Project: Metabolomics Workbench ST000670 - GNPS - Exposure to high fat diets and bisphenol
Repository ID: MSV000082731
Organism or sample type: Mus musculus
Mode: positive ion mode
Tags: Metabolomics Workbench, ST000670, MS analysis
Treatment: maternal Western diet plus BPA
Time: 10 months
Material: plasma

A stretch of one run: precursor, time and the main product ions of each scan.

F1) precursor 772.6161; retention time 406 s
184.073 <1.000>
627.532 <0.046>
760.583 <0.148>
761.588 <0.074>
762.591 <0.040>
768.589 <0.588>
770.117 <0.027>

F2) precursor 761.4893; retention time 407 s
86.098 <0.036>
125.000 <0.084>
184.073 <1.000>
184.851 <0.029>
184.863 <0.043>
184.960 <0.071>
185.075 <0.303>
496.338 <0.029>
497.341 <0.034>
578.519 <0.024>
758.570 <0.021>
759.151 <0.191>

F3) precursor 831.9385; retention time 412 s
146.981 <0.029>
184.073 <0.559>
185.076 <0.037>
627.532 <0.055>
649.515 <0.593>
773.509 <0.662>
786.595 <0.041>
810.599 <0.809>
811.602 <1.000>
812.605 <0.511>
813.612 <0.141>
820.620 <0.862>

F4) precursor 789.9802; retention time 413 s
125.000 <0.029>
184.074 <1.000>
185.077 <0.335>
186.078 <0.198>
187.081 <0.027>
787.087 <0.029>
787.605 <0.227>

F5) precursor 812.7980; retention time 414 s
125.000 <0.038>
184.073 <1.000>
185.076 <0.379>
186.078 <0.171>
810.004 <0.104>
810.598 <0.032>

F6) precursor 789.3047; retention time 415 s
184.074 <1.000>
185.077 <0.336>
186.078 <0.205>
787.080 <0.042>

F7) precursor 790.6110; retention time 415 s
184.073 <0.166>
185.076 <0.070>
186.078 <0.060>
187.081 <0.013>
788.609 <0.039>
790.614 <1.000>

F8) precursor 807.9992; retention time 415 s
184.074 <0.880>
185.077 <0.097>
186.077 <0.032>
625.516 <0.065>
749.509 <0.103>
786.601 <0.831>
787.605 <1.000>
788.607 <0.417>
789.611 <0.090>
790.614 <0.913>

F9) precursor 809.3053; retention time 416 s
184.073 <1.000>
185.076 <0.054>
625.519 <0.069>
626.519 <0.089>
749.508 <0.070>
750.514 <0.122>
773.505 <0.026>
786.602 <0.368>
787.604 <0.330>
788.608 <0.166>
789.611 <0.069>
790.615 <0.036>

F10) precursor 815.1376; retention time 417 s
184.073 <0.429>
185.076 <0.148>
186.078 <0.104>
813.613 <1.000>

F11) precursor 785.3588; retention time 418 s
184.073 <1.000>
185.076 <0.074>
783.573 <0.135>
783.646 <0.024>

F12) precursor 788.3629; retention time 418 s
125.000 <0.042>
184.073 <1.000>
185.076 <0.368>
186.078 <0.155>
785.586 <0.024>
786.081 <0.092>
786.601 <0.026>

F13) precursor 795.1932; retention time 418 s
184.073 <0.377>
185.076 <0.050>
654.551 <0.032>
786.601 <1.000>
787.604 <0.284>
788.606 <0.165>

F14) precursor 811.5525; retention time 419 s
86.098 <0.024>
125.000 <0.058>
184.073 <1.000>
184.961 <0.050>
185.076 <0.297>
525.374 <0.024>
809.006 <0.170>

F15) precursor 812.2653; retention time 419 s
125.000 <0.034>
184.073 <1.000>
185.076 <0.249>
186.078 <0.073>
810.006 <0.081>

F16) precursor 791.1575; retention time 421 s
125.000 <0.031>
184.073 <1.000>
185.076 <0.451>
186.077 <0.533>
187.080 <0.141>
188.080 <0.047>
282.277 <0.023>
299.061 <0.315>
344.976 <0.048>
359.029 <0.035>
415.037 <0.083>
503.109 <0.115>
519.138 <0.085>
536.165 <0.367>
593.564 <0.022>
611.580 <0.055>
628.585 <0.074>
629.593 <0.114>
649.513 <0.032>
650.515 <0.043>
748.497 <0.031>
774.591 <0.026>
786.603 <0.039>
787.600 <0.020>
788.598 <0.025>
789.085 <0.050>
789.206 <0.024>
789.506 <0.028>

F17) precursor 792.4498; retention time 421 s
184.073 <0.125>
185.076 <0.031>
186.077 <0.026>
651.533 <1.000>
790.611 <0.288>

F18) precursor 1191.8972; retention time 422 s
184.073 <0.142>
651.534 <0.504>
760.581 <0.023>
775.604 <0.025>
786.599 <1.000>
787.604 <0.631>
788.609 <0.139>
789.605 <0.028>
791.624 <0.020>
792.563 <0.669>
808.580 <0.147>
809.586 <0.170>
810.598 <0.536>
811.607 <0.299>
812.612 <0.067>
832.571 <0.020>

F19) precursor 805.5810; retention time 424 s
341.306 <0.169>
502.329 <0.036>
506.360 <0.027>
627.535 <1.000>
768.556 <0.138>

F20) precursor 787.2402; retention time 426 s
86.098 <0.020>
125.000 <0.047>
184.074 <1.000>
185.077 <0.197>
775.603 <0.041>
785.083 <0.070>

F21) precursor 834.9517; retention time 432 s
184.073 <0.897>
629.548 <0.049>
651.530 <0.196>
652.536 <0.035>
775.525 <0.201>
776.530 <0.033>
812.613 <0.050>
813.619 <0.053>
814.619 <0.051>
815.625 <0.021>
824.615 <1.000>

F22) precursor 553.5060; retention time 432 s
252.269 <0.035>
253.273 <0.033>
264.270 <0.408>
265.273 <0.396>
282.280 <0.052>
283.284 <0.052>
505.518 <0.029>
517.519 <0.108>
535.530 <1.000>

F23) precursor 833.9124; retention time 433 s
184.074 <0.459>
800.618 <1.000>
812.619 <0.064>
813.617 <0.106>

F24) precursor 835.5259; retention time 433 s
184.073 <1.000>
185.077 <0.084>
630.552 <0.036>
651.530 <0.078>
652.537 <0.177>
775.523 <0.078>
776.531 <0.237>
800.616 <0.599>
812.616 <0.291>
813.621 <0.172>
832.921 <0.034>
833.589 <0.130>

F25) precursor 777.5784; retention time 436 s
294.316 <0.029>
295.319 <0.028>
307.299 <0.033>
308.302 <0.034>
385.273 <0.865>
386.277 <1.000>
392.292 <0.460>
393.294 <0.396>
508.282 <0.046>
509.286 <0.073>
573.487 <0.057>
635.539 <0.035>
636.544 <0.426>
637.553 <0.041>
759.554 <0.054>
775.079 <0.031>

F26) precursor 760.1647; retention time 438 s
184.074 <1.000>
185.076 <0.036>
579.535 <0.590>

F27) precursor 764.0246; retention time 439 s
125.000 <0.031>
184.074 <1.000>
185.076 <0.155>

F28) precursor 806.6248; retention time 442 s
184.073 <0.554>
655.563 <0.045>
665.580 <0.038>
796.621 <1.000>

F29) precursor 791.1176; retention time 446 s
125.000 <0.033>
184.074 <1.000>
185.076 <0.276>
186.078 <0.128>
264.270 <0.022>
576.571 <0.028>
615.561 <0.037>
738.624 <0.066>
756.579 <0.040>
788.094 <0.022>

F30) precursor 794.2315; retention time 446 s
184.073 <0.568>
185.076 <0.137>
186.078 <0.081>
653.549 <0.124>
735.535 <0.028>
790.621 <1.000>
791.626 <0.931>

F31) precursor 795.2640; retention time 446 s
184.073 <0.966>
185.076 <0.071>
186.080 <0.023>
203.191 <0.025>
369.347 <0.038>
504.342 <0.031>
506.357 <0.041>
506.389 <0.027>
590.557 <0.024>
605.549 <0.126>
611.552 <0.064>
612.575 <0.072>
615.600 <0.034>
653.549 <0.571>
654.557 <0.310>
735.525 <0.088>
735.558 <0.071>
736.536 <0.046>
762.613 <0.038>
785.578 <0.022>
785.630 <0.022>
786.401 <0.022>
786.591 <0.022>
788.612 <0.105>
789.623 <0.033>
790.622 <0.732>
791.626 <1.000>
793.624 <0.186>

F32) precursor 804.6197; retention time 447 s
184.073 <0.236>
361.274 <0.050>
444.321 <0.039>
663.570 <0.070>
788.613 <0.051>
789.623 <0.054>
799.669 <0.046>
800.618 <0.646>
804.623 <1.000>

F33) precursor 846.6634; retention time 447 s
184.073 <0.140>
788.617 <1.000>
800.621 <0.020>
804.624 <0.159>
846.664 <0.256>

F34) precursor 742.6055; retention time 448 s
184.073 <0.172>
589.555 <1.000>
730.574 <0.591>
742.610 <0.573>

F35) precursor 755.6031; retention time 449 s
363.290 <0.026>
613.555 <0.926>
614.558 <1.000>

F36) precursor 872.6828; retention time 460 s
184.073 <0.150>
790.627 <0.028>
814.633 <1.000>
840.645 <0.043>
848.654 <0.281>
872.680 <0.332>

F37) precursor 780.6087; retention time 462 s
184.073 <0.092>
294.317 <0.026>
307.300 <0.036>
389.306 <1.000>
392.294 <0.395>
512.316 <0.065>
597.486 <0.024>
639.572 <0.921>
721.507 <0.495>
762.583 <0.027>
778.095 <0.025>

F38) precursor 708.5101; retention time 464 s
337.274 <0.253>
339.290 <0.276>
439.203 <0.035>
495.265 <0.170>
551.328 <0.205>
567.561 <0.045>
601.520 <0.523>
607.391 <0.312>
619.527 <0.096>
636.557 <0.192>
663.452 <0.757>
708.511 <1.000>

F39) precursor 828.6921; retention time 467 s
184.073 <0.308>
648.625 <0.058>
666.638 <0.115>
785.541 <0.021>
802.630 <1.000>

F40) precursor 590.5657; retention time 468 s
89.061 <0.122>
133.083 <0.085>
151.096 <0.045>
177.108 <0.098>
195.122 <0.785>
590.571 <1.000>

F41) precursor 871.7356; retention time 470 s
184.073 <0.242>
813.683 <0.571>
864.647 <1.000>
871.732 <0.084>

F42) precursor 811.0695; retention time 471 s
125.000 <0.029>
146.981 <0.028>
184.073 <0.979>
185.075 <0.044>
264.269 <0.060>
612.607 <0.020>
626.585 <0.600>
627.589 <0.122>
628.595 <0.032>
630.610 <0.050>
631.620 <0.028>
668.599 <0.112>
668.626 <0.028>
669.617 <0.024>
750.502 <0.028>
750.576 <1.000>
751.576 <0.182>
752.593 <0.050>
769.651 <0.024>
776.587 <0.023>
786.609 <0.021>
787.598 <0.035>
787.669 <0.662>
792.668 <0.173>
793.672 <0.053>
807.064 <0.021>
808.585 <0.040>

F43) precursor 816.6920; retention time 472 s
184.073 <1.000>
185.076 <0.107>
186.077 <0.065>
654.636 <0.030>
758.569 <0.070>
795.667 <0.030>
813.680 <0.751>

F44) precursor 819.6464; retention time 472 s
184.073 <0.183>
185.077 <0.035>
186.077 <0.021>
758.568 <0.040>
760.615 <0.025>
761.590 <0.044>
813.681 <0.022>
816.664 <1.000>

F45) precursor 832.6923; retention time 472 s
184.073 <0.281>
586.596 <0.037>
612.605 <0.070>
627.537 <0.032>
630.612 <0.044>
631.624 <0.035>
636.630 <0.058>
649.517 <0.231>
652.628 <0.085>
670.632 <0.215>
691.597 <0.357>
760.622 <0.094>
761.586 <0.127>
773.504 <0.192>
774.635 <0.378>
787.701 <0.060>
813.690 <0.021>
816.669 <0.642>
818.649 <0.025>
819.545 <0.062>
819.666 <1.000>
829.933 <0.036>

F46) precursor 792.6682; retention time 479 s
184.073 <0.344>
185.076 <0.045>
264.268 <0.042>
790.629 <1.000>

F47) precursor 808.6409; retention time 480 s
184.073 <0.232>
264.270 <0.023>
625.515 <0.051>
667.601 <1.000>
749.506 <0.065>
790.630 <0.105>
792.637 <0.805>

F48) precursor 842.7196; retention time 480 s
184.073 <0.325>
784.578 <0.023>
824.650 <1.000>

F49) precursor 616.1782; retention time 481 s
265.255 <0.028>
313.273 <0.469>
339.289 <0.523>
557.167 <0.024>
577.518 <1.000>
595.536 <0.073>
612.555 <0.255>
616.173 <0.115>

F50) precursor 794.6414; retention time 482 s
184.073 <0.157>
641.585 <0.457>
782.582 <1.000>
794.641 <0.549>

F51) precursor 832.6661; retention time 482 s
184.073 <0.081>
361.276 <0.017>
629.546 <0.029>
649.514 <0.061>
753.538 <0.035>
773.505 <0.062>
794.671 <0.032>
812.612 <0.835>
832.660 <1.000>
